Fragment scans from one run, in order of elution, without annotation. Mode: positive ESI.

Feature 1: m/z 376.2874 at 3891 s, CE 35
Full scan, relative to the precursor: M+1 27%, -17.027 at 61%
359.0266	100
358.2168	63
340.9007	43
335.1481	24
326.8987	19
123.0034	16
255.1231	15
334.4134	14
285.0876	12
121.1315	11
344.4116	11
331.1266	11
284.2130	10
154.9220	9

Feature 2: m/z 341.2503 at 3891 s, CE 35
323.2886	100
305.1021	5

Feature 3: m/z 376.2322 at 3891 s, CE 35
359.0759	100
358.2734	67
327.1616	64
313.0968	43
293.0032	38
340.1593	36
341.1356	33
345.0311	33
109.0375	30
211.1603	28
318.1099	21
332.2022	20
155.0800	20
228.9111	17

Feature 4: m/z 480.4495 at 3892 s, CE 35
462.1835	100
444.9061	42
470.5671	18
420.3147	16
444.1331	14
419.2834	14
426.3251	12
463.4162	10
421.2102	10
471.2017	9
333.3976	9
247.0462	9
437.1433	8
439.0880	8

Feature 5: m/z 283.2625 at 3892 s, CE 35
265.2106	100
247.2719	57
149.1517	24
135.1577	21
94.9651	20
123.1008	16
109.0432	15
266.8940	13
165.0659	12
209.1441	10
223.2168	10
137.0384	8
111.0735	8
81.0536	8

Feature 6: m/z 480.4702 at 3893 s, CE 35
462.5155	100
463.3004	68
435.3993	47
309.3798	40
461.7356	34
422.1163	31
363.2212	23
428.2520	22
186.8513	21
434.2596	20
375.4023	18
296.7321	18
191.0661	17
260.1713	16

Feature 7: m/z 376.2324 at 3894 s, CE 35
358.3157	100
341.0297	86
331.2584	32
263.1792	31
359.2942	30
154.9070	28
335.0049	28
271.2363	27
348.3305	25
181.0730	23
326.9669	22
223.1627	20
169.0779	20
120.9613	19

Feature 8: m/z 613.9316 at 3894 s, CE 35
537.6519	100
595.6231	96
539.4664	88
541.4368	80
391.3748	62
553.6623	58
206.9895	58
481.4360	55
500.3891	50
383.3203	49
357.1736	44
448.1950	43
556.4974	38
525.3555	37

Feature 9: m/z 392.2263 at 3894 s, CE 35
149.0099	100
149.9921	67
374.3974	28
280.0946	27
166.9646	26
356.8542	17
350.9946	17
345.8954	12
375.1090	9
278.9471	8
312.9880	8
260.7168	7
314.9503	6
360.9850	4

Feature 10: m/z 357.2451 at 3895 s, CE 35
339.2682	100
315.8254	5
321.2792	5
340.1474	4

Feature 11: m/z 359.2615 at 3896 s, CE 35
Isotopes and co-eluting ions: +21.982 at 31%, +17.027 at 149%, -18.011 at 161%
341.1402	100
323.3136	21
285.1597	6
245.1342	5
342.1122	5
149.0751	4

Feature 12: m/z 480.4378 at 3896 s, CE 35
462.2796	100
463.2285	35
381.0112	14
420.4127	13
392.3701	12
444.9774	10
286.0499	9
434.8222	9
423.2604	8
187.2425	7
393.3617	7
309.2928	7
390.1138	7
422.3309	7

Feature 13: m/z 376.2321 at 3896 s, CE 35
359.0016	100
358.1792	98
357.2137	46
316.8779	42
278.9365	29
327.0048	28
341.1193	25
330.2260	24
284.2172	24
268.7944	23
291.0494	23
111.1014	20
308.9599	17
224.2076	17

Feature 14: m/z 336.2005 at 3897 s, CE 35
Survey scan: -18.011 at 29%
300.9998	100
169.1642	80
122.8885	72
200.8347	35
261.2384	34
250.9244	28
113.0534	26
101.0060	23
204.1627	22
276.1836	22
294.0882	22
114.9636	22
248.0481	21
277.2615	19

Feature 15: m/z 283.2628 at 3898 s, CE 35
265.2049	100
247.2976	57
149.1003	19
94.9719	18
267.0204	18
135.1362	16
122.9783	16
169.0102	14
109.0376	14
223.0761	10
177.0630	10
97.0077	7
137.1126	7
151.1461	7

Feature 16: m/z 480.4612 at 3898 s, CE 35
462.2762	100
463.2154	67
169.9926	43
406.0616	40
392.0829	34
410.2592	29
421.4451	27
466.4766	24
399.2037	23
445.3055	22
423.1940	22
439.1193	21
187.1561	18
179.1166	18

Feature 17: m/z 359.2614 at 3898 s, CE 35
341.1623	100
323.3148	17
317.9993	5

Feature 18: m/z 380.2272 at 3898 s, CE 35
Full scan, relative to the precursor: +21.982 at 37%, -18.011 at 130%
362.2912	100
371.1219	12
327.3693	10
326.3112	9
344.1082	8
345.2598	6
180.1026	6
294.2415	5
182.1303	5
305.3114	5
151.0276	4
349.0354	4

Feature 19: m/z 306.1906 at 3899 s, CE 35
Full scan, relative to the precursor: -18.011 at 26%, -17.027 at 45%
289.1401	100
288.0249	95
264.8152	62
270.0963	31
234.1925	23
113.0227	22
243.0918	16
100.8860	15
274.8358	15
259.8554	15
298.0228	11
180.0934	10
171.0144	7
236.1868	6

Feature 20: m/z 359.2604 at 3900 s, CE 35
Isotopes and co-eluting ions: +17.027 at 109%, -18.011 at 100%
341.1531	100
323.3646	13
328.3898	6
210.8748	5
271.2911	5
255.1661	4

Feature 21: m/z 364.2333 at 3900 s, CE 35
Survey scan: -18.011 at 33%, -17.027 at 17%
346.1901	100
347.1815	44
303.7567	17
355.2873	17
193.1408	13
122.9650	11
265.0410	9
280.1861	9
324.0521	9
242.3014	8
355.9516	8
114.8850	8
260.1476	8
181.0164	7

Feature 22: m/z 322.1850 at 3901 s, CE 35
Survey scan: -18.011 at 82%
304.0666	100
305.1290	34
266.2021	31
156.8755	27
111.0084	23
295.0605	15
277.0562	13
275.9085	12
151.0532	11
287.1278	10
238.0765	10
260.2050	10
213.0715	8
208.1464	8

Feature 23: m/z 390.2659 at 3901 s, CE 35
341.2647	100
373.2933	50
355.1107	21
261.0011	19
354.2190	16
381.6530	14
327.3431	12
302.7230	10
111.1043	10
307.2988	9
344.9998	9
326.6652	8
259.9145	6
306.0638	6

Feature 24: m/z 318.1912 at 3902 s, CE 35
300.9868	100
300.1288	61
282.9604	27
273.0523	14
276.9453	9
169.0483	9
268.8586	8
182.9273	7
96.9949	7
227.0118	6
255.0238	6
246.1404	6
123.0805	5
262.0894	4

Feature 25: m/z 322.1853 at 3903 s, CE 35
304.1355	100
305.2021	55
110.8537	17
149.0128	12
286.1079	11
173.9779	9
264.0062	9
261.9647	9
281.1498	8
268.1814	8
287.0106	8
314.3380	7
263.2023	7
280.2263	7

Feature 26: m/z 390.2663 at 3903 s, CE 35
341.1304	100
372.7196	91
354.9291	30
374.2786	19
256.0806	13
359.2878	8
370.3058	7
169.1362	6
290.2505	6
344.9517	6
287.8109	5
334.0956	5
239.0424	5
275.2546	5

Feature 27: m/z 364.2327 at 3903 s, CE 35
346.2733	100
209.2440	18
174.9916	16
233.1475	16
304.7249	12
295.2870	12
347.2322	11
237.9781	10
328.3148	9
124.9235	8
292.2732	8
216.1670	6
354.6853	6
349.1820	6

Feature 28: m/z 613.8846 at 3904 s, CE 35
595.0812	100
425.3474	71
311.2076	55
415.3902	30
265.0801	28
533.2908	26
581.7128	26
349.3354	25
580.7419	24
499.3687	23
297.1247	22
481.3550	21
240.2354	20
279.2223	19

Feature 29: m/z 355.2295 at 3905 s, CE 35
337.2238	100
313.7353	12
267.0211	6
319.3934	5
297.2712	4

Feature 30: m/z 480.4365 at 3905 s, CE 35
462.0518	100
462.9421	56
421.0915	53
435.0687	42
360.3007	42
416.3159	40
420.3775	35
392.2713	28
141.0607	28
436.9347	27
378.4065	25
165.1875	24
415.2993	21
282.9652	18

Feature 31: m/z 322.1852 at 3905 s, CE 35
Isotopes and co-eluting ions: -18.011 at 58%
304.0635	100
304.9853	31
276.0681	24
286.8533	23
96.9598	15
300.9830	12
110.9907	10
112.9691	8
98.8611	7
290.8162	7
262.2091	6
210.1534	5
266.2747	5
215.1537	5

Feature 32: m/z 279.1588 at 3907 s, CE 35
261.1717	100
204.7914	99
193.0887	66
235.0091	58
221.0294	51
263.0728	31
148.9699	30
191.1492	25
233.2670	23
237.1705	21
243.0568	15
207.1383	15
201.1463	13
253.1228	11

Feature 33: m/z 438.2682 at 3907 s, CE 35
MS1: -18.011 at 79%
420.4417	100
378.2933	54
419.8155	53
381.8748	53
396.8814	51
392.9389	41
350.2612	37
381.2439	32
394.2555	27
234.2634	25
263.9373	24
221.1590	24
422.8556	21
404.3861	20

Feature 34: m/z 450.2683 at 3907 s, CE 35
432.2168	100
433.0838	23
409.0620	14
257.1185	12
312.7888	10
406.7562	8
411.8921	7
151.0654	7
423.4800	6
434.1424	6
377.2540	6
317.0692	6
195.0699	6
404.1887	5

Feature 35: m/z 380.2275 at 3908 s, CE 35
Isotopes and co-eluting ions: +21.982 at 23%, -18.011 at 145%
361.8169	100
339.2495	59
334.2265	52
123.0424	37
363.4185	33
153.0842	27
338.2935	26
295.8652	24
336.2193	22
294.9413	21
371.7482	16
351.6684	16
345.2375	16
331.1527	16

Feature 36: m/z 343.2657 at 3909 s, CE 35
240.2079	100
325.1989	39

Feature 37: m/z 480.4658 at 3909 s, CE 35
463.1228	100
462.1484	58
431.3090	24
392.2617	22
423.3001	21
445.1101	20
351.0973	16
395.3827	16
249.1789	16
421.2919	15
434.1219	15
444.3929	15
339.2572	14
422.3856	14

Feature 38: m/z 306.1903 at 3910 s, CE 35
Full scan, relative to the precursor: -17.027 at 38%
288.9552	100
288.0901	83
265.0230	43
112.9677	30
270.8175	22
134.9555	19
123.0698	15
259.7909	13
171.1211	12
141.0071	11
218.2578	10
101.0846	9
173.1094	7
248.1562	7

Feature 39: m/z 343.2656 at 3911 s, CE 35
240.2184	100
325.2549	31

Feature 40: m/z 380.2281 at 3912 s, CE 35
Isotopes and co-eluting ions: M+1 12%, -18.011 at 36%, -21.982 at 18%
362.1997	100
363.2229	75
180.8594	23
334.1032	21
371.4567	20
294.3152	11
266.1721	10
217.0597	9
278.2682	9
131.0349	8
293.0331	8
307.3192	8
250.1608	8
339.0386	7

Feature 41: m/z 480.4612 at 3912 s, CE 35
461.7723	100
445.0120	84
435.1897	80
249.1398	74
434.2717	66
419.6944	59
377.1998	50
294.0390	49
439.1628	45
156.9917	43
423.0746	43
372.9923	40
195.7993	40
463.3922	39

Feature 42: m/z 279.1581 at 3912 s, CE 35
261.1619	100
221.1103	91
234.9893	79
193.0802	62
262.7870	43
243.1924	28
206.9272	25
191.0452	24
219.1185	23
233.0208	19
148.9845	18
222.9530	15
167.0471	14
178.9774	13

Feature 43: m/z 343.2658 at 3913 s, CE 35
240.1805	100
325.2342	34

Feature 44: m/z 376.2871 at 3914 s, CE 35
358.3024	100
359.2321	62
340.9123	52
345.1971	28
326.9422	22
292.9962	20
192.9120	18
186.9556	18
184.8339	15
334.8450	14
313.1312	11
320.1646	10
214.8453	10
332.9779	10

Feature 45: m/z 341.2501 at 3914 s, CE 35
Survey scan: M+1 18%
323.2843	100
247.2878	6
305.2154	5

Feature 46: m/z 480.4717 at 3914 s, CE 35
463.1976	100
462.1455	92
435.3690	65
423.2672	47
325.3651	46
363.9128	43
471.5081	40
392.4250	37
444.7700	35
329.2333	31
294.3445	29
164.8877	26
381.3985	24
249.0313	21

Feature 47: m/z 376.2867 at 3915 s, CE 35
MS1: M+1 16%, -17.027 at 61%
359.1872	100
358.2718	71
340.7440	57
335.0530	40
191.2346	21
299.1331	17
327.2394	16
313.2189	15
331.2047	13
303.9352	11
223.2740	10
185.0056	9
136.9814	7
200.9328	6

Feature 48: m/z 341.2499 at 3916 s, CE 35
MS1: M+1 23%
323.2793	100

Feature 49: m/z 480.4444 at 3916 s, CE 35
462.4149	100
407.2714	18
435.6906	18
439.0250	18
457.1966	16
265.1164	16
393.1015	14
423.3090	13
395.1271	12
274.3296	12
422.3835	12
463.2598	11
444.7539	11
471.5196	11

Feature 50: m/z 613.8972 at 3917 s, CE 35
596.6008	100
540.0771	87
483.7328	81
559.7381	80
595.6128	71
553.3878	66
442.7858	55
597.9011	53
531.8383	51
539.1746	50
265.2651	46
320.0929	46
423.7653	45
481.3008	44

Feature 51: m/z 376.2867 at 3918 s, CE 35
358.9873	100
358.2409	41
341.1483	35
345.2415	16
340.3947	14
334.7468	12
331.8081	11
287.9749	11
259.2950	11
152.9884	8
292.9926	8
299.1780	7
322.2366	6
272.2632	6

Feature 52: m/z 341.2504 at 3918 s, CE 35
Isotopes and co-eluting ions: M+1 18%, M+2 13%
323.2745	100
135.0865	5

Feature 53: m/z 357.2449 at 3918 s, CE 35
339.2258	100
321.2252	9
269.1996	4

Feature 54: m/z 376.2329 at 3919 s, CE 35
358.1087	100
341.1019	61
359.0240	58
340.1848	55
334.9097	48
298.9951	46
345.0814	44
313.0402	35
269.0615	27
232.2627	26
112.9811	25
254.0425	23
149.0864	18
138.8158	17

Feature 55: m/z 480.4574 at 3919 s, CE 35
462.3956	100
463.3575	34
470.3933	29
254.9726	19
420.1915	18
421.2820	18
392.3825	17
434.8615	16
361.1349	14
444.1568	13
427.3119	12
362.2937	12
316.1306	11
381.3269	11

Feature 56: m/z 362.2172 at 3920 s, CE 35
312.9052	100
299.2864	85
138.9493	76
284.7654	72
294.9783	68
327.1855	62
124.1130	61
277.8514	57
331.1735	57
353.3987	46
180.7958	43
229.0766	43
207.0623	42
190.1157	41

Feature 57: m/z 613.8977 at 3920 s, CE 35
595.4999	100
553.5883	47
539.0872	46
435.0127	40
554.8073	31
596.3881	31
307.2842	27
298.9713	26
525.6315	23
341.0588	22
310.9164	22
521.3669	21
578.2437	19
523.3907	19

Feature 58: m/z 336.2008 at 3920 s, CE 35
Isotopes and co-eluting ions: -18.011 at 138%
318.1559	100
319.0538	35
301.1616	28
114.9834	27
123.0349	26
278.2654	23
131.0803	18
260.7747	17
240.2042	13
100.9844	11
251.1965	11
259.2390	10
181.1419	10
138.9697	10

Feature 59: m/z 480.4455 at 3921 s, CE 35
462.0567	100
462.9223	62
237.2103	38
419.4538	32
416.9709	25
439.1412	23
444.1747	22
353.1791	21
390.7667	19
445.0093	19
417.9797	19
457.0592	18
226.9727	18
312.2162	18

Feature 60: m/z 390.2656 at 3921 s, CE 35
372.2168	100
341.3283	97
373.0906	78
349.1239	31
358.8774	29
327.2424	26
154.9492	21
353.7411	21
303.2330	20
365.7961	20
264.9878	19
355.3132	19
169.0673	17
333.3579	16

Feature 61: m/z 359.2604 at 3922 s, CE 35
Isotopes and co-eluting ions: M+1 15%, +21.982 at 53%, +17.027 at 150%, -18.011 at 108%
341.2693	100
323.1776	16
313.1723	10
342.2021	10
270.9327	7
150.8247	5

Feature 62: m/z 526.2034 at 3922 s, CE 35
508.0121	100
466.5062	74
480.2278	54
485.0325	43
508.7906	37
472.9243	36
467.7054	35
326.2180	27
233.2652	26
325.0799	25
429.3759	25
481.4882	24
408.0955	23
421.0521	21

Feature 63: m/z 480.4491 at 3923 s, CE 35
471.0645	100
362.2085	87
428.9439	62
420.2245	60
417.1032	55
423.4583	55
403.0071	54
445.1857	52
279.2563	50
463.5034	44
425.1563	42
214.7792	39
419.4384	34
387.1842	32

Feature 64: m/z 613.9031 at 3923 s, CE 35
594.9980	100
525.3629	97
195.1732	94
474.3853	81
473.4395	70
281.2141	69
553.4844	64
367.3305	63
439.2210	58
179.2202	52
495.6021	47
596.5300	45
353.1905	44
576.6650	42

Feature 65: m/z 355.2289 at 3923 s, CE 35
337.2626	100
313.7514	20
267.0031	6
319.3012	4

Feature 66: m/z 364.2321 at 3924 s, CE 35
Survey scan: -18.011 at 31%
346.1886	100
352.0550	32
347.1263	32
328.2654	19
320.0953	17
191.2200	13
300.1890	10
241.0213	9
279.1624	9
323.2905	9
250.2010	8
235.2499	8
158.0937	8
141.1730	7

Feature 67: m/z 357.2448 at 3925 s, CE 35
339.2705	100
321.2216	12
340.0721	6

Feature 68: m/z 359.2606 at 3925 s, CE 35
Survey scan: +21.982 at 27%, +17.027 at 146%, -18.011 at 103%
341.1924	100
323.2621	19
313.2345	15
341.8934	12
327.6901	8
269.2868	6
350.2755	5
339.4213	4

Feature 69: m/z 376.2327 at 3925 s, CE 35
358.3411	100
340.8419	76
359.0576	46
334.7957	41
320.3376	22
339.7013	18
345.3136	14
354.8652	14
281.0826	14
309.2585	13
267.0001	12
333.3808	12
307.1754	11
124.8993	11

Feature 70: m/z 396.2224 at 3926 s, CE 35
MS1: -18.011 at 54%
378.1574	100
377.2149	22
311.8063	12
337.0450	11
221.9911	9
273.2489	8
169.0351	8
295.1852	7
280.0956	7
285.9959	6
189.1063	5
324.2203	4
338.2030	4

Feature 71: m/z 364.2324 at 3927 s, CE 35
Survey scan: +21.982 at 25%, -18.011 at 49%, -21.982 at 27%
346.1796	100
329.1114	34
304.8628	17
322.3757	13
122.8634	13
274.2310	12
328.3821	11
265.0161	11
141.0893	10
346.9956	9
342.7828	9
233.1581	8
152.8466	6
348.4046	6

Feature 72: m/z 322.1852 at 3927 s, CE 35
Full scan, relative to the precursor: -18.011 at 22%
304.1305	100
305.1077	29
294.1010	12
287.1044	12
246.2612	11
280.3080	11
264.2358	9
312.8475	9
266.0357	9
182.0724	8
276.0474	7
158.9666	7
172.9306	6
250.0888	5

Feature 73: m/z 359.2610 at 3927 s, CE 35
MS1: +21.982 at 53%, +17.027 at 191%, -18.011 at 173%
341.2295	100
342.2280	11
323.1286	6
211.1932	6
251.2589	5
340.1776	4

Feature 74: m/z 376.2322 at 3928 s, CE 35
358.2495	100
359.2787	63
293.1063	39
123.0727	26
340.8333	20
344.9207	19
168.8573	17
319.3973	17
180.7998	15
240.8604	14
220.2126	14
165.0048	13
277.3158	11
356.8669	11

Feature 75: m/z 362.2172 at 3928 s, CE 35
344.1909	100
345.2223	20
317.2241	13
306.1343	13
312.9682	12
326.7723	12
141.0050	11
331.0949	10
320.7875	10
153.0896	9
149.0661	8
299.2781	8
139.0531	7
278.3077	7

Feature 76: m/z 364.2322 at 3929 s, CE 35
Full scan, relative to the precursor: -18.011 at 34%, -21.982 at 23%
346.3677	100
322.8607	15
286.9022	12
253.2004	11
319.2803	10
122.8999	9
149.0506	8
230.0469	8
321.0930	8
307.3239	7
188.0190	7
347.7141	6
320.1782	5
273.8808	5

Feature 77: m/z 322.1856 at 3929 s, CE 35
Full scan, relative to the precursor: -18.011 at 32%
303.9616	100
304.8599	18
110.9341	9
275.9122	8
98.9267	8
278.1235	6
210.0605	5
123.0209	4
288.1156	4

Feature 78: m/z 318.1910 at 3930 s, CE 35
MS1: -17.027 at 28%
301.1058	100
282.9564	50
266.9178	18
268.8524	17
183.0333	15
261.2838	13
164.9598	12
155.0083	11
241.2634	9
287.1730	9
286.1975	9
277.0174	9
107.0308	8
135.0766	7

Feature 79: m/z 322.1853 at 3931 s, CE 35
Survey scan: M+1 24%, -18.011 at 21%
304.0051	100
304.9748	38
286.1292	32
276.0303	22
98.9404	12
262.2087	12
135.0672	8
287.0884	8
119.0611	7
313.2203	7
125.0235	7
277.0663	6
264.1812	6
246.0970	6

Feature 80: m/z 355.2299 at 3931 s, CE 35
337.2806	100
313.6810	23
267.1266	12
319.2500	5
309.2807	4

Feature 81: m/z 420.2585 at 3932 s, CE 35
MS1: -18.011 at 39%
401.9915	100
384.9096	50
402.8566	36
357.1304	19
370.3465	14
264.1647	12
350.3622	10
388.7826	10
183.1824	9
343.3047	9
371.2452	9
375.8942	8
353.0981	8
358.7270	6

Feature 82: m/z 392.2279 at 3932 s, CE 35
149.0098	100
149.9668	49
280.0056	38
374.4417	25
166.9604	24
279.0499	22
375.2105	19
383.2735	9
168.0074	9
168.9658	8
357.1702	8
343.0436	7
340.9946	7
325.4042	4

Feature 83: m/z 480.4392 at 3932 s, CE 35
462.2285	100
463.0189	92
421.2671	74
470.6725	46
444.2988	43
449.0778	42
417.2534	38
419.9016	31
273.1070	29
360.9764	28
169.0767	24
365.2546	22
399.2015	18
254.8814	16

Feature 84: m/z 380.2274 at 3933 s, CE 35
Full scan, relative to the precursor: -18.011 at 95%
362.2133	100
363.2225	34
345.1495	20
322.2690	19
230.2398	12
131.1480	11
306.2015	8
122.9478	5
253.9554	5
326.2756	5
115.0642	5
282.2715	4

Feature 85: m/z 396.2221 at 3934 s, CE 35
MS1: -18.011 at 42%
378.3275	100
377.3527	39
379.3688	18
227.2000	13
336.1214	12
338.3373	10
368.2624	10
228.0618	8
352.0319	5
351.0514	5
349.3644	5
367.4128	5

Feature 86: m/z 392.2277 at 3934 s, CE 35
148.8896	100
150.0050	34
167.0881	26
279.0616	23
279.9856	23
374.2897	21
356.8639	12
343.4188	8
341.1912	6
318.2052	6
375.2408	5
366.7196	5
123.1176	5
244.0983	4

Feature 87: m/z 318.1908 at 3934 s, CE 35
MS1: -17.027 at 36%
300.9975	100
300.2368	37
282.9805	27
169.1478	14
269.2258	7
276.8788	6
291.3005	6
206.1874	5
242.8687	4
165.0684	4
183.1277	4

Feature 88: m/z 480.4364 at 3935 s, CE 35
462.2233	100
433.8191	45
436.0618	38
439.0135	32
463.2522	30
165.1178	26
392.3668	25
337.2054	23
435.4223	22
391.3925	21
303.0262	17
179.0423	17
478.4356	15
416.1472	13

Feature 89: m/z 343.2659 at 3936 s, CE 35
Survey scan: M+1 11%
325.2719	100
240.2190	7
307.2490	7
268.2914	5

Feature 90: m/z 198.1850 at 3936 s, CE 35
82.9352	100
96.9977	94
121.1360	62
107.0141	58
80.9797	50
93.0129	49
94.9374	40
68.9761	39
100.0198	33
111.0511	32
128.1121	31
114.0146	28
125.0828	27
180.1672	23

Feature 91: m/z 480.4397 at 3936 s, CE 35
462.4986	100
434.3464	87
294.3011	65
461.8007	58
423.2206	58
421.2333	53
315.2786	52
403.0132	41
253.2655	40
471.1796	39
244.2584	30
407.3756	30
463.2463	24
336.3932	24

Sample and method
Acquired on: LTQ-FT (Thermo Fisher Scientific)
Run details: blank injection
Data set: LC-MS analysis of parsley
